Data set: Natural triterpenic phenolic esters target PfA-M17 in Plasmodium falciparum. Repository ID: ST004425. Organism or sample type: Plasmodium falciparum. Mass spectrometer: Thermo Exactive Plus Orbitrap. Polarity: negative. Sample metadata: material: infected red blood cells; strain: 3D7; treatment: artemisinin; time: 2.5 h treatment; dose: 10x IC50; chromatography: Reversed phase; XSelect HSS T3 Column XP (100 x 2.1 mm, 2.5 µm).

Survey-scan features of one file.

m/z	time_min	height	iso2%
171.005	7.82	1.0e7	1
128.035	7.85	5.7e7	1
96.969	7.85	7.9e6	-
128.035	7.88	7.7e7	1
128.035	7.90	6.1e7	-
96.969	7.90	8.8e6	-
96.969	7.92	8.7e6	-
141.016	7.94	9.6e6	-
87.044	7.94	5.6e6	-
96.969	7.98	1.0e7	-
96.969	8.08	9.1e6	-
87.044	8.18	6.0e6	-
141.016	8.20	1.2e7	-
96.969	8.25	6.8e6	-
87.044	8.25	6.1e6	-
141.016	8.26	1.2e7	-
87.045	8.28	5.8e6	-
96.969	8.28	5.6e6	-
141.016	8.37	1.3e7	-
96.969	8.37	5.4e6	-
96.969	8.39	5.5e6	-
306.075	8.48	1.1e7	5
87.044	8.52	6.5e6	-
96.969	8.53	5.8e6	-
96.969	8.59	5.4e6	-
87.044	8.65	6.6e6	-
141.016	8.66	2.0e7	-
96.969	8.66	5.8e6	-
96.969	8.70	5.1e6	-
103.039	8.79	5.9e6	-
141.016	8.80	2.1e7	-
87.044	8.80	6.4e6	-
96.969	8.80	4.9e6	-
87.045	8.86	6.6e6	-
141.016	8.88	2.0e7	-
87.044	8.88	6.6e6	-
103.040	8.89	5.6e6	-
141.016	8.91	2.0e7	-
87.045	8.92	6.2e6	-
141.016	8.97	2.0e7	-
103.040	8.97	4.6e6	-
87.044	8.98	5.8e6	-
87.044	9.01	5.5e6	-
146.965	9.03	1.5e7	-
124.983	9.03	9.0e6	-
87.044	9.03	5.2e6	-
124.983	9.05	1.0e7	2
87.044	9.06	5.4e6	-
87.044	9.08	5.1e6	-
124.983	9.09	1.1e7	-
146.965	9.10	1.5e7	-
141.016	9.12	8.4e6	-
103.039	9.16	5.4e6	-
87.044	9.18	6.1e6	-
87.044	9.21	6.8e6	-
87.045	9.25	6.1e6	-
141.016	9.30	2.0e7	1
103.040	9.30	6.7e6	-
218.138	9.30	4.3e6	-
87.045	9.33	6.3e6	-
214.180	9.41	8.4e6	-
141.016	9.42	1.8e7	-
158.118	9.45	4.3e6	-
87.044	9.47	6.8e6	-
214.180	9.50	1.1e7	-
662.099	9.54	1.5e7	4
141.016	9.67	9.6e6	-
141.016	9.85	9.5e6	-
141.016	10.01	1.1e7	-
214.180	10.07	3.3e7	-
215.183	10.12	4.7e6	-
214.180	10.21	3.7e7	-
141.016	10.29	1.1e7	-
214.180	10.37	4.4e7	-
214.180	10.52	5.2e7	-
141.016	10.52	1.1e7	-
141.016	10.73	1.2e7	-
214.180	10.75	5.7e7	-
141.016	10.75	1.2e7	-
276.197	10.78	4.9e6	1
214.180	10.79	5.7e7	-
296.183	10.79	5.5e6	-
214.180	10.85	5.9e7	1
141.016	10.87	1.3e7	-
141.016	10.91	1.3e7	-
233.102	10.97	6.6e6	-
141.016	11.01	1.1e7	-
233.102	11.01	7.2e6	-
141.016	11.08	1.3e7	-
233.102	11.09	1.2e7	-
347.038	11.13	5.6e6	-
177.076	11.23	4.4e6	-
233.102	11.24	1.8e7	-
173.081	11.24	6.8e6	-
141.016	11.27	1.3e7	-
141.016	11.32	1.2e7	-
177.076	11.32	4.7e6	-
214.180	11.34	3.0e7	-
173.081	11.37	9.7e6	-
214.180	11.39	3.1e7	-
214.180	11.42	3.1e7	-
233.102	11.42	2.3e7	-
173.081	11.42	1.1e7	-
141.016	11.44	1.1e7	-
214.180	11.50	2.8e7	-
317.056	11.53	8.1e6	4
177.076	11.53	6.2e6	-
172.097	11.57	4.4e6	-
141.016	11.66	1.1e7	-
218.138	11.66	6.6e6	-
158.118	11.66	4.4e6	-
214.180	11.71	2.3e7	-
261.037	11.81	8.6e6	2
233.102	11.82	2.6e7	1
169.047	11.82	9.9e6	-
173.081	11.86	1.3e7	-
169.047	11.87	1.3e7	-
172.097	11.87	4.4e6	-
169.047	11.95	1.4e7	-
117.019	11.95	4.6e6	-
117.019	12.00	2.9e7	1
117.019	12.01	2.6e7	1
173.081	12.04	1.3e7	-
261.133	12.05	5.8e6	-
158.118	12.06	4.8e6	-
197.078	12.06	4.8e6	-
197.078	12.10	4.7e6	-
218.138	12.13	7.5e6	-
177.076	12.21	6.3e6	-
226.144	12.22	5.2e6	-
344.279	12.23	9.7e6	2
345.238	12.24	8.5e6	1
141.016	12.26	9.2e6	-
169.047	12.27	2.8e7	-
169.047	12.30	2.8e7	1
197.078	12.30	9.5e6	-
218.138	12.31	7.9e6	-
246.170	12.32	6.0e6	-
218.138	12.36	8.1e6	-
141.016	12.40	6.5e6	-
169.047	12.44	2.5e7	-
172.097	12.45	7.9e6	-
200.164	12.45	5.0e6	-
191.091	12.52	1.2e7	-
214.180	12.56	1.8e7	-
218.138	12.56	5.5e6	-
141.016	12.60	6.0e6	-
169.047	12.70	1.9e7	-
214.180	12.71	2.3e7	-
141.016	12.73	6.5e6	-
191.091	12.78	5.4e7	1
214.180	12.78	2.4e7	-
175.035	12.84	3.9e7	1
132.029	12.84	8.3e6	-
132.030	12.85	7.0e6	-
214.180	12.91	2.4e7	-
233.102	12.91	8.3e6	-
214.180	12.96	2.5e7	-
173.081	12.96	6.2e6	-
258.206	12.96	4.7e6	-
133.013	12.98	6.0e6	-
244.154	12.99	4.5e6	-
133.013	13.04	5.2e7	1
169.047	13.06	9.5e6	-
115.003	13.06	4.6e6	-
133.014	13.09	2.7e7	-
228.195	13.09	2.4e7	-
214.180	13.09	2.1e7	-
147.029	13.09	1.4e7	1
611.141	13.15	2.0e7	7
305.067	13.16	1.2e7	-
160.024	13.18	8.6e6	-
288.216	13.19	6.1e6	-
160.024	13.21	8.9e6	1
233.102	13.25	5.7e6	-
244.154	13.25	4.6e6	-
261.071	13.28	9.2e6	1
169.047	13.34	1.1e7	-
214.180	13.41	1.0e7	-
145.013	13.41	4.5e6	-
143.070	13.41	4.4e6	-
174.956	13.42	4.9e6	-
145.013	13.45	6.8e6	1
191.091	13.46	9.7e7	1
214.180	13.46	1.0e7	-
174.956	13.46	6.2e6	-
230.175	13.49	6.4e6	-
161.081	13.49	6.3e6	-
141.016	13.49	5.1e6	-
174.956	13.52	8.1e6	-
173.081	13.55	1.2e7	-
214.180	13.55	9.9e6	-
174.956	13.56	1.0e7	-
174.956	13.59	1.2e7	-
565.045	13.61	1.2e7	4
232.154	13.66	1.1e7	-
275.016	13.67	5.4e6	2
156.945	13.68	4.5e6	-
174.951	13.72	5.1e6	-
174.955	13.75	5.9e8	1
156.945	13.75	4.5e7	1
350.919	13.76	2.9e8	2
526.881	13.76	1.1e8	4
702.845	13.76	3.2e7	4
878.807	13.76	7.5e6	4
360.948	13.77	1.7e7	2
790.826	13.77	6.8e6	-
184.984	13.78	2.3e7	2
174.959	13.81	4.3e6	-
191.019	13.83	9.1e7	-
174.952	13.85	7.5e6	-
214.180	13.86	8.3e6	-
191.019	13.88	1.3e8	1
192.022	13.91	8.3e6	1
156.945	13.92	1.8e7	-
214.180	13.93	1.2e7	1
156.945	13.94	2.0e7	-
174.955	13.95	2.6e8	-
173.008	13.97	5.9e7	-
173.009	13.99	5.4e7	-
272.923	14.00	2.3e7	5
448.886	14.00	6.2e6	3
194.926	14.01	1.4e7	-
191.091	14.02	1.2e7	-
174.955	14.04	2.0e8	-
155.071	14.04	1.2e7	-
111.081	14.04	5.7e6	-
246.060	14.06	6.8e6	1
173.081	14.07	5.4e7	-
191.091	14.08	1.5e7	-
111.081	14.09	6.0e6	-
156.945	14.11	1.2e7	-
155.071	14.12	1.9e7	-
173.008	14.12	1.4e7	-
156.945	14.14	1.1e7	-
171.066	14.16	1.1e7	-
175.096	14.17	1.2e7	-
191.019	14.20	2.0e7	-
175.096	14.23	1.9e7	1
145.086	14.23	1.2e7	-
276.987	14.24	4.3e6	2
426.020	14.25	7.4e6	2
145.086	14.29	3.6e7	-
145.086	14.31	4.2e7	1
111.081	14.32	6.7e6	-
155.070	14.36	9.6e7	1
143.034	14.36	1.8e7	-
173.081	14.37	1.0e7	-
111.081	14.37	8.7e6	-
415.352	14.38	6.4e6	3
155.070	14.38	8.8e7	1
191.019	14.41	9.4e6	-
214.180	14.42	6.0e6	-
156.945	14.42	5.2e6	-
182.987	14.50	4.4e6	-
174.956	14.53	6.2e7	-
191.019	14.57	5.9e6	-
191.091	14.57	4.8e6	-
232.154	14.58	1.8e7	-
156.102	14.61	6.3e6	-
172.097	14.61	5.0e6	-
217.070	14.66	4.7e6	-
121.029	14.70	1.7e7	-
174.956	14.71	4.7e7	-
121.029	14.72	2.0e7	-
160.105	14.79	4.3e6	-
159.102	14.82	1.7e8	-
157.086	14.83	1.2e7	-
159.101	14.84	2.1e8	1
319.211	14.85	7.5e6	1
157.086	14.87	5.3e7	1
111.081	14.88	5.2e6	-
388.269	14.88	4.7e6	2
155.071	14.89	3.5e7	-
157.086	14.91	5.3e7	-
160.105	14.91	9.0e6	-
288.180	14.92	2.0e7	1
111.081	14.92	4.8e6	-
288.180	14.95	2.0e7	1
156.102	14.95	7.2e6	-
174.955	14.96	3.8e7	-
165.018	14.96	7.7e6	1
159.102	14.99	3.4e7	-
174.955	15.00	3.4e7	-
157.086	15.01	1.3e7	-
173.081	15.01	1.3e7	-
145.086	15.06	3.2e7	1
173.081	15.07	6.1e7	1
145.086	15.07	3.2e7	1
111.081	15.07	1.6e7	-
174.084	15.07	5.5e6	1
174.955	15.08	3.3e7	-
144.066	15.08	6.3e6	1
111.081	15.11	1.5e7	-
175.096	15.14	5.6e6	-
170.081	15.14	4.6e6	-
175.096	15.18	1.0e7	1
170.081	15.18	8.3e6	-
481.975	15.26	9.0e6	3
246.170	15.34	1.9e7	-
264.950	15.34	5.7e6	-
154.123	15.34	5.1e6	-
246.170	15.38	2.5e7	-
154.123	15.38	7.6e6	-
143.070	15.39	8.6e6	1
264.950	15.39	1.3e8	2
530.908	15.39	1.3e7	4
440.914	15.39	8.3e6	3
154.123	15.39	7.8e6	-
521.981	15.39	5.9e6	3
166.974	15.39	5.6e6	-
246.170	15.41	3.5e7	-
244.154	15.41	4.9e6	9
482.959	15.42	2.3e7	3
282.146	15.42	9.2e6	31
246.170	15.45	3.6e7	1
174.956	15.48	1.9e7	-
505.985	15.54	1.1e8	3
681.948	15.54	6.4e6	5
286.237	16.27	4.3e6	1
406.279	16.32	7.7e6	3
404.263	16.36	8.3e6	-
300.253	16.64	3.3e7	-
300.253	16.67	4.7e7	-
300.253	16.86	7.3e7	1
286.237	16.86	1.0e7	1
317.243	16.95	1.0e7	1
288.180	16.99	2.5e7	1
270.242	17.05	1.8e7	1
284.221	17.07	3.1e7	1
272.185	17.16	4.7e6	1
288.180	17.48	2.8e7	1
270.242	17.48	2.5e7	1
261.133	17.51	6.4e6	1
275.025	17.54	9.5e6	36
254.138	17.54	7.2e6	-
455.310	17.56	8.6e6	4
453.295	17.58	8.9e7	4
469.289	17.58	1.7e7	4
300.253	17.61	3.7e7	1
439.316	17.64	4.6e6	3
272.185	17.66	1.4e7	1
340.211	17.72	1.2e7	2
488.284	17.72	5.0e6	4
499.300	17.73	8.9e6	4
272.149	17.74	1.3e7	1
300.252	17.88	7.1e7	1
292.175	17.88	8.2e6	-
359.290	17.88	4.4e6	-
284.258	17.90	2.0e8	-
266.175	17.91	5.2e6	-
316.175	17.92	1.6e7	1
541.419	17.92	9.8e6	5
284.258	17.93	3.4e8	1
346.275	17.93	2.9e7	2
569.523	17.93	2.7e7	6
345.279	17.93	6.8e6	78
298.200	17.94	2.0e7	1
345.279	17.96	5.7e6	-
527.440	17.96	4.4e6	5
485.321	17.97	4.7e6	3
513.424	18.00	2.7e7	5
466.290	18.00	4.9e6	4
268.190	18.00	4.4e6	-
288.180	18.02	6.3e7	1
340.211	18.04	1.2e7	2
312.180	18.04	4.5e6	-
359.253	18.06	9.7e6	2
358.258	18.10	1.0e7	1
526.383	18.10	8.3e6	5
453.295	18.12	1.6e8	4
455.310	18.14	1.7e7	4
467.310	18.18	5.5e6	4
258.170	18.20	8.7e6	-
272.149	18.20	6.9e6	-
469.326	18.20	5.4e6	4
258.133	18.22	8.4e6	-
274.201	18.23	7.9e6	-
296.185	18.26	3.6e7	1
270.170	18.27	1.1e8	1
300.253	18.27	1.2e7	1
495.415	18.27	8.7e6	5
286.201	18.27	6.7e6	-
301.175	18.31	5.8e6	-
437.300	18.31	4.6e6	-
282.170	18.34	6.1e6	-
270.206	18.35	5.1e6	-
453.295	18.38	8.0e6	3
300.216	18.39	1.3e7	1
264.196	18.39	1.2e7	1
298.201	18.41	9.8e7	1
597.409	18.42	7.2e6	6
286.165	18.43	8.1e6	-
314.196	18.43	4.6e6	-
298.273	18.46	4.4e6	-
258.170	18.50	7.6e6	-
343.258	18.50	6.1e6	-
268.154	18.50	5.1e6	-
282.206	18.53	4.6e7	1
342.227	18.53	2.7e7	2
